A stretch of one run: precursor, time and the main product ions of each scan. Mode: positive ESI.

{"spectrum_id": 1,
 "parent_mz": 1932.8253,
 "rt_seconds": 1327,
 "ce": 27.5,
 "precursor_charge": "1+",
 "MZ": [135.1166,147.1166,161.1333,175.1482,203.1804,243.2116,257.2274,259.2457,287.2769,369.3525,369.3979,370.3540,383.3703,680.6381],
 "intensity": [6,14,16,8,5,6,7,5,5,100,6,17,12,9]}

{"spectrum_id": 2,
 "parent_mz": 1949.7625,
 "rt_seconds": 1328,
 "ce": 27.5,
 "MZ": [149.1328,161.1326,305.2457,369.3531,370.3564,397.3846,398.3852,642.7269,671.5730,672.5782,673.5936,674.5961,712.3698,1191.5454],
 "intensity": [16,29,52,100,55,19,20,17,34,20,99,23,17,19]}

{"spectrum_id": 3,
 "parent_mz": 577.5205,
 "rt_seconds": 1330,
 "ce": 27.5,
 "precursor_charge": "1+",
 "MZ": [57.0704,67.0546,69.0702,71.0859,81.0702,83.0859,85.1017,91.9519,93.0371,95.0860,97.1016,109.1017,111.1173,265.2542],
 "intensity": [80,39,50,66,65,66,54,48,33,100,55,55,33,29]}

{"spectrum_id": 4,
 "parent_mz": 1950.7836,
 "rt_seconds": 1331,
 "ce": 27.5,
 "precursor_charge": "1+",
 "MZ": [149.3983,158.3447,159.9803,280.7804,305.2447,369.3517,370.3542,404.2418,476.5665,671.5837,673.5944,674.5964,1526.7555,1567.0942],
 "intensity": [24,24,21,33,28,100,49,34,33,44,93,50,43,43]}

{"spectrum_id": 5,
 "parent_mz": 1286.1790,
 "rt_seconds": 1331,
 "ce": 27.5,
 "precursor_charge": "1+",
 "MZ": [91.9498,100.9827,111.9777,146.9152,214.2445,234.0478,279.2292,337.3647,625.1483,823.9830],
 "intensity": [100,23,24,25,30,26,34,30,25,30]}

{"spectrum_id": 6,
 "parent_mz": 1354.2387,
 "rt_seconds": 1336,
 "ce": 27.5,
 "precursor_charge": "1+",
 "MZ": [276.0938,333.2762,369.3535,384.4716,675.6064,701.6218,702.6180,829.6473,1127.0410],
 "intensity": [6,49,26,7,8,100,11,8,9]}

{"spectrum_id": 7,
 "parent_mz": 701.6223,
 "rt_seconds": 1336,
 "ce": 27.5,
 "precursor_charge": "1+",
 "MZ": [91.9485,91.9543,106.8539,124.0803,333.2766,346.7988,511.7524,701.6168],
 "intensity": [53,66,33,25,100,28,33,72]}

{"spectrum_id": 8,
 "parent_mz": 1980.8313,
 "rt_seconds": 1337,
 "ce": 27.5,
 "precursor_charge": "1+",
 "MZ": [147.1171,161.1327,305.2459,307.2621,369.3527,370.3570,371.3614,673.5914,674.5898,675.6055,676.6133,716.6432,1064.9863,1941.8070],
 "intensity": [9,8,18,39,47,26,10,42,25,100,11,9,6,6]}

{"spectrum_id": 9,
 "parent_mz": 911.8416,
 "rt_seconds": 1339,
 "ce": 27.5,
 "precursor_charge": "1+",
 "MZ": [91.9507,94.8926,130.9616,186.8986,298.0249,911.8339],
 "intensity": [29,9,10,12,10,100]}

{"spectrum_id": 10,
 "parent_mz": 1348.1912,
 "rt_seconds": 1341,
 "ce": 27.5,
 "MZ": [108.8805,165.1047,277.0497,327.2314,369.3531,370.3564,380.8240,424.8889,479.5266,695.5751,889.3145,1180.5889,1332.7625],
 "intensity": [7,7,8,55,13,7,7,8,8,100,9,8,8]}

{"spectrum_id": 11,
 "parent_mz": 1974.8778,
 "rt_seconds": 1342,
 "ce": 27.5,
 "MZ": [147.1173,161.1333,175.1490,199.5977,209.6001,215.1805,233.2280,243.2116,259.2430,369.3526,370.3587,404.3164,942.3766,1650.5897],
 "intensity": [8,12,8,4,5,6,4,6,4,100,15,5,7,6]}

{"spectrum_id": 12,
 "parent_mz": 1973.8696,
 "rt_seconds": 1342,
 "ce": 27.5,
 "MZ": [137.1316,147.1173,147.5411,149.1330,161.1323,244.2086,274.1982,321.5943,369.3520,370.3587,417.0976,773.0023,1114.4097,1512.0348],
 "intensity": [7,7,7,9,10,9,8,9,100,15,9,12,11,11]}

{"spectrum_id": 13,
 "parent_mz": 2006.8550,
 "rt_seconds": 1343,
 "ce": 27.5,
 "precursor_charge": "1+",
 "MZ": [156.8880,159.3467,160.7370,165.3515,165.5357,170.8910,205.1734,326.6680,385.5894,701.6288,929.0276,1471.8661],
 "intensity": [36,34,35,35,33,32,38,48,47,100,56,57]}

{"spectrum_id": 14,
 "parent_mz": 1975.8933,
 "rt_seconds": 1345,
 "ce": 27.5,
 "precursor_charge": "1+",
 "MZ": [147.1169,161.1327,175.1490,203.1799,243.2117,259.2441,303.2306,369.3526,370.3571,671.5790,672.5769,706.7566,1353.2587,1896.7961],
 "intensity": [13,11,5,5,7,5,6,100,16,16,5,5,5,6]}

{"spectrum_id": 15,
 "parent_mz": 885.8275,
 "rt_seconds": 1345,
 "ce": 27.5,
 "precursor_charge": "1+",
 "MZ": [91.9517,285.2063,318.2678,417.1697,525.5868,885.8304],
 "intensity": [100,18,21,19,18,66]}

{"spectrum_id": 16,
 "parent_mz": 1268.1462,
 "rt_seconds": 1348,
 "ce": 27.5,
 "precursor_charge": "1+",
 "MZ": [91.9479,91.9540,91.9852,183.2007,335.1041,355.1268,376.9339,621.4742],
 "intensity": [67,100,30,34,35,37,36,37]}

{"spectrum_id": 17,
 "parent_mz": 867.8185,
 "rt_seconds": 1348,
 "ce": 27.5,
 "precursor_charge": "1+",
 "MZ": [61.0020,91.9481,91.9532,97.1025,152.9664,182.8207,717.6059,867.8094],
 "intensity": [24,33,39,25,31,29,35,100]}

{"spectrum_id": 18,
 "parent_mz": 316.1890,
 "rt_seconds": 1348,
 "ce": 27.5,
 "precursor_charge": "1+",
 "MZ": [80.0772,91.9507,141.8181,172.0148,260.1258,316.1891],
 "intensity": [3,5,3,3,5,100]}

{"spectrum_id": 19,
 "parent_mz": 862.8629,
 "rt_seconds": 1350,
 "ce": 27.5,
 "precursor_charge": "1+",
 "MZ": [83.0859,85.1014,91.9516,97.1018,111.1172,113.9370,152.8660,213.7836,251.9819,348.3857,369.2924,377.9594,387.9756,464.7803],
 "intensity": [60,54,100,61,51,46,42,44,46,44,47,51,51,47]}

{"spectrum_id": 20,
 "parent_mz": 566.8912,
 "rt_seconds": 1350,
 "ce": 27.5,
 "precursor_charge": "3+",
 "MZ": [153.6862,157.8163,176.3605,200.5148,225.3671,226.9519,265.0493,276.8574,296.8606,328.7919,543.4703,1344.3660],
 "intensity": [28,31,31,29,34,100,43,35,32,37,42,46]}

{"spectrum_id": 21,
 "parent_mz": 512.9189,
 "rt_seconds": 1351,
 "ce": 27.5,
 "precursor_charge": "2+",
 "MZ": [75.3955,87.0451,91.3251,91.9488,96.4296,105.8543,111.7017,112.9010,118.6612,149.0275,239.3961,326.6824,409.0489,1004.9479],
 "intensity": [50,54,49,100,52,57,56,49,55,58,52,60,63,67]}

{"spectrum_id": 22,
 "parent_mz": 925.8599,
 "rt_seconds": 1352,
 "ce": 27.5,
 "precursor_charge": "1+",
 "MZ": [71.0860,85.1016,91.9541,102.8731,104.0689,128.0057,206.9117,214.8815,329.1370,557.4567,925.8596],
 "intensity": [6,6,6,4,3,2,2,2,3,4,100]}

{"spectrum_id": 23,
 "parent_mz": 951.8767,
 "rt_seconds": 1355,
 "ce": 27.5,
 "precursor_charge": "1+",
 "MZ": [81.0126,91.9498,97.1015,250.8753,328.1153,583.4698,618.1857,824.1251,951.8753],
 "intensity": [6,26,6,6,6,11,6,6,100]}

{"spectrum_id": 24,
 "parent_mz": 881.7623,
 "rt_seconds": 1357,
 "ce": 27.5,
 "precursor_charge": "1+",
 "MZ": [91.9507,109.8518,148.8882,174.1365,471.0768,681.8932,881.7526],
 "intensity": [100,20,23,19,27,28,47]}

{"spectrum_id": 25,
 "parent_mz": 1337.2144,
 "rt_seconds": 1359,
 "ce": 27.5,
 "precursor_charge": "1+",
 "MZ": [286.8524,354.7247,643.9152,944.7488,1337.2159],
 "intensity": [74,61,63,67,100]}

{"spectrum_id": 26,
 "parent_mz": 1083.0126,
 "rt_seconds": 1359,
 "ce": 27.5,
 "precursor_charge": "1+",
 "MZ": [81.0704,89.8807,91.9532,95.0859,97.1019,134.9395,184.0754,344.9495,531.4874,601.5237,785.7415],
 "intensity": [75,33,100,70,44,43,79,44,48,95,80]}

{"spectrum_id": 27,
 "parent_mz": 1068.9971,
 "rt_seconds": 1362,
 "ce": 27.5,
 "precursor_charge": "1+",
 "MZ": [91.9498,382.2799,651.0911,906.4614],
 "intensity": [100,25,25,26]}

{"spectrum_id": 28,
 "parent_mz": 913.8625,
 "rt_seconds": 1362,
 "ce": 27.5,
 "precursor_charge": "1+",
 "MZ": [91.9516,276.2490,447.5400,668.8744,913.8605],
 "intensity": [100,20,15,18,51]}

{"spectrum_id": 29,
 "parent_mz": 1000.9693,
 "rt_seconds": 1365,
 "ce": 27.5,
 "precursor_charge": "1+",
 "MZ": [73.0319,85.1015,91.9512,119.8429,276.9778],
 "intensity": [19,18,100,20,20]}

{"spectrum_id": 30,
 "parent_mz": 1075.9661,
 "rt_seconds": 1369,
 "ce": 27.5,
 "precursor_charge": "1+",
 "MZ": [91.9518,97.9897,123.8287,189.1025,212.2385,672.0211,1075.9642],
 "intensity": [56,12,13,12,12,14,100]}

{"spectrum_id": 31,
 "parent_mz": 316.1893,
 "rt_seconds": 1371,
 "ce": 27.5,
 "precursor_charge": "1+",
 "MZ": [62.0637,73.0305,91.9516,164.9459,182.7813,241.7318,248.8172,256.2653,260.1262,316.1895],
 "intensity": [3,3,21,4,4,3,5,6,5,100]}

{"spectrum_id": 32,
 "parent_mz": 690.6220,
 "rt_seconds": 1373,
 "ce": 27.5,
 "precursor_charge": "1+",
 "MZ": [91.9534,139.0304,342.8617,397.3819,621.9415,627.0367],
 "intensity": [100,44,57,50,50,57]}

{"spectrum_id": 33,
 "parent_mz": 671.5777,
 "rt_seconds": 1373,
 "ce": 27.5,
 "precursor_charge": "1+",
 "MZ": [66.9094,91.9520,123.1649,226.2794,276.8271,303.2302,334.0512,671.5742],
 "intensity": [26,94,26,30,31,100,30,91]}

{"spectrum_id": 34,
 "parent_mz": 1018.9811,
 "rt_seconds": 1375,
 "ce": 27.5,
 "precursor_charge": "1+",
 "MZ": [71.0859,81.0703,85.1016,91.9486,95.0857,97.1017,109.1015,495.4373,577.0828,661.6068,717.6865,745.7023,773.7383,801.7755],
 "intensity": [71,42,54,100,65,66,89,69,42,66,47,82,60,80]}

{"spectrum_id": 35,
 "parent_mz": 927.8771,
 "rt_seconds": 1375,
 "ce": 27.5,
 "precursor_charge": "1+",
 "MZ": [68.9130,91.9506,559.4705,630.2829,927.8671],
 "intensity": [12,69,38,14,100]}

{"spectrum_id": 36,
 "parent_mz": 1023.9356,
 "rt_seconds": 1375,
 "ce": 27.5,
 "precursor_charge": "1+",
 "MZ": [90.0561,91.9484,91.9543,136.1224,567.7361,1023.9344],
 "intensity": [18,46,40,21,20,100]}

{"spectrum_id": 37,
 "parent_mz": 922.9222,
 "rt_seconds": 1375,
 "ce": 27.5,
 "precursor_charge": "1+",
 "MZ": [71.0859,85.1018,91.9528,94.9258,109.0146,113.0661,226.9531,364.9772,421.9052],
 "intensity": [100,88,100,53,49,46,60,61,57]}

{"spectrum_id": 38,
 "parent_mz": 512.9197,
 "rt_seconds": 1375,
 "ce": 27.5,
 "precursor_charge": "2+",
 "MZ": [80.7545,89.5417,91.9525,94.4412,180.3218,284.6415],
 "intensity": [41,32,100,34,36,35]}

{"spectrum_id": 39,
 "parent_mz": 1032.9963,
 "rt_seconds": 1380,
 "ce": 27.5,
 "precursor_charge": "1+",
 "MZ": [91.9513,95.0859,120.1183,158.1766,216.9249,226.9532,528.0842,562.7150,609.7070,645.6733,845.5333,850.0973,928.2761],
 "intensity": [100,49,40,43,43,62,46,46,44,48,49,47,50]}

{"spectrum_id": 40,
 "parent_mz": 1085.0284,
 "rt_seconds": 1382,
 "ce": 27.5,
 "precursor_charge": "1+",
 "MZ": [83.0859,91.9485,91.9548,95.0859,240.9702,273.7584,475.4853,575.5060,811.7593],
 "intensity": [48,100,92,72,36,31,41,62,46]}

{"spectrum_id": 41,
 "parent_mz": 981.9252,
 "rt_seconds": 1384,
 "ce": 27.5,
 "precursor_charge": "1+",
 "MZ": [82.0374,91.9518,702.9951,778.4417,981.9232],
 "intensity": [7,40,7,8,100]}

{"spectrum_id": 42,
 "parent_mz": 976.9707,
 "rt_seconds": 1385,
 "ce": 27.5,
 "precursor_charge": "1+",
 "MZ": [71.0859,78.1124,85.1015,90.9765,91.9473,91.9527,197.0378,216.8125,336.9026,677.2218,677.6796,900.3038],
 "intensity": [100,28,100,39,27,53,29,34,28,32,41,35]}

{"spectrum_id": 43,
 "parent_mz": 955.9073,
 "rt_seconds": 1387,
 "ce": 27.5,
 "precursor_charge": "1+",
 "MZ": [66.9191,91.9503,125.8978,263.8649,316.1283,529.0858,897.4410,955.9093],
 "intensity": [10,54,10,10,11,11,11,100]}

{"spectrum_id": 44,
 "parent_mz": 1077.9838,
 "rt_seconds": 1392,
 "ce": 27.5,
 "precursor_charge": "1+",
 "MZ": [91.9530,184.0749,408.0580,414.1639,506.1493,773.7413,1033.1395,1077.9858],
 "intensity": [100,46,35,32,36,42,36,71]}

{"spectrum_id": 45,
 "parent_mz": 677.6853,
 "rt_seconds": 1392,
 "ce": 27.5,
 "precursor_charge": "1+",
 "MZ": [57.0704,71.0859,85.1021,91.9523,203.0810,265.0679,418.7421,499.0854,632.7474],
 "intensity": [63,61,27,100,27,26,27,28,33]}

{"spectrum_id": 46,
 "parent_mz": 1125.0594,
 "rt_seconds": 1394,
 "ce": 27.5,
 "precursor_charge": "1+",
 "MZ": [81.0701,83.0855,91.9512,109.1017,183.8601,206.1880,213.8339,226.9514,357.1080,362.9290,601.5219,656.8613,825.7685,827.7842],
 "intensity": [63,39,57,56,39,45,50,82,44,49,100,44,53,60]}

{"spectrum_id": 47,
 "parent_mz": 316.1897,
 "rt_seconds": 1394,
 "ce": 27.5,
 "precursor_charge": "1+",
 "MZ": [91.9498,95.0343,256.2652,260.1294,316.1894],
 "intensity": [5,4,4,3,100]}

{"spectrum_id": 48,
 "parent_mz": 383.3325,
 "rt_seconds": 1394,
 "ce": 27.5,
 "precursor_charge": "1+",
 "MZ": [81.0702,91.9483,91.9544,104.8514,127.8823,131.0513,177.2158,246.8828,247.2419,352.3385,383.3319],
 "intensity": [8,4,5,2,2,2,2,2,2,2,100]}

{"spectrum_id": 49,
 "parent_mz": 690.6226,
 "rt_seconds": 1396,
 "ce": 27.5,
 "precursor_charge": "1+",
 "MZ": [91.9495,166.0202,244.0371,660.2242],
 "intensity": [100,35,32,41]}

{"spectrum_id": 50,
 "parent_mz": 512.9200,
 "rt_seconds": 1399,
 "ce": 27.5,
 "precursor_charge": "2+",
 "MZ": [73.4731,90.1221,91.9518,99.3262,109.2210,115.7688,131.6292,244.9534],
 "intensity": [35,50,100,42,44,48,41,50]}

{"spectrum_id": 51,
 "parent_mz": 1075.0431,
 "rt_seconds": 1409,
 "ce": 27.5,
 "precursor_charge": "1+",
 "MZ": [83.0860,91.9499,95.0860,97.1013,216.1109,551.5076,801.7689,839.0637,1041.7983],
 "intensity": [44,77,64,46,45,61,100,44,41]}

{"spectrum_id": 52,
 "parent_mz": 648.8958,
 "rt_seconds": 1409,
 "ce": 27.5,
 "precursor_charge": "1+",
 "MZ": [91.9516,147.1272,169.0098,354.0470,457.1304,538.4375,580.8680],
 "intensity": [100,23,29,25,32,27,27]}

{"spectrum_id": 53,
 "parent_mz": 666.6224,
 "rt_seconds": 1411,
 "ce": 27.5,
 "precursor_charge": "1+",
 "MZ": [91.9487,91.9537,105.1156,210.0100,369.3519],
 "intensity": [79,100,43,50,60]}

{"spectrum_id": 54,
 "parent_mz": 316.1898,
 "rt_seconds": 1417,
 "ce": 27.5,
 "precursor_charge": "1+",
 "MZ": [59.9644,91.9490,91.9538,102.9203,106.9720,236.1344,256.2644,260.1261,316.1893],
 "intensity": [2,3,3,2,2,2,3,3,100]}

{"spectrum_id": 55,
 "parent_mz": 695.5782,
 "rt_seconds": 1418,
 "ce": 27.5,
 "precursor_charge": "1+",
 "MZ": [84.9274,91.9475,91.9538,270.3198,327.2302,335.0635,387.2949,399.0206,695.5788],
 "intensity": [8,17,24,8,100,10,10,10,47]}

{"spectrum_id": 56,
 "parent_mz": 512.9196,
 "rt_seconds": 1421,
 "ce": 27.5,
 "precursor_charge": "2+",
 "MZ": [79.8582,85.9660,86.0225,91.9499,95.8145,109.2991,154.6346,221.1724,230.0654,326.5349,411.5550,541.4738,790.0956,986.3464],
 "intensity": [43,45,43,100,47,41,44,46,43,55,53,50,49,49]}

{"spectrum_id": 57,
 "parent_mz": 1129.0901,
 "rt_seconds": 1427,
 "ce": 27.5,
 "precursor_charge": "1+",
 "MZ": [91.9517,297.1078,370.0547,529.5519,537.4676,577.5210,789.2032,829.7979,855.8151,967.8965],
 "intensity": [100,18,18,17,21,42,20,29,35,17]}

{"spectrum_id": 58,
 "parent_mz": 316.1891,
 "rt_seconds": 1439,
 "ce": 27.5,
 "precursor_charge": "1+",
 "MZ": [53.9672,55.0280,91.9484,91.9543,99.8582,172.8573,260.1281,316.1895],
 "intensity": [2,2,6,5,2,3,3,100]}

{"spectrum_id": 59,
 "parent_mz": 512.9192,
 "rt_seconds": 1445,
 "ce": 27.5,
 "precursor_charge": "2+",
 "MZ": [91.9493,91.9546,125.2715,130.5197,133.0864,240.9685,335.2841,343.3234,547.2875,586.5815,676.5905,694.6227,727.9902,964.3669],
 "intensity": [100,86,45,46,50,60,44,47,43,45,53,49,45,47]}

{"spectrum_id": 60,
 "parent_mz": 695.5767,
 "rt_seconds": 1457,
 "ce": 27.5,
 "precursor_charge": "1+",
 "MZ": [91.9499,113.8478,340.0980,695.5751],
 "intensity": [100,29,33,42]}

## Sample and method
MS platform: Thermo Q Exactive Orbitrap
Study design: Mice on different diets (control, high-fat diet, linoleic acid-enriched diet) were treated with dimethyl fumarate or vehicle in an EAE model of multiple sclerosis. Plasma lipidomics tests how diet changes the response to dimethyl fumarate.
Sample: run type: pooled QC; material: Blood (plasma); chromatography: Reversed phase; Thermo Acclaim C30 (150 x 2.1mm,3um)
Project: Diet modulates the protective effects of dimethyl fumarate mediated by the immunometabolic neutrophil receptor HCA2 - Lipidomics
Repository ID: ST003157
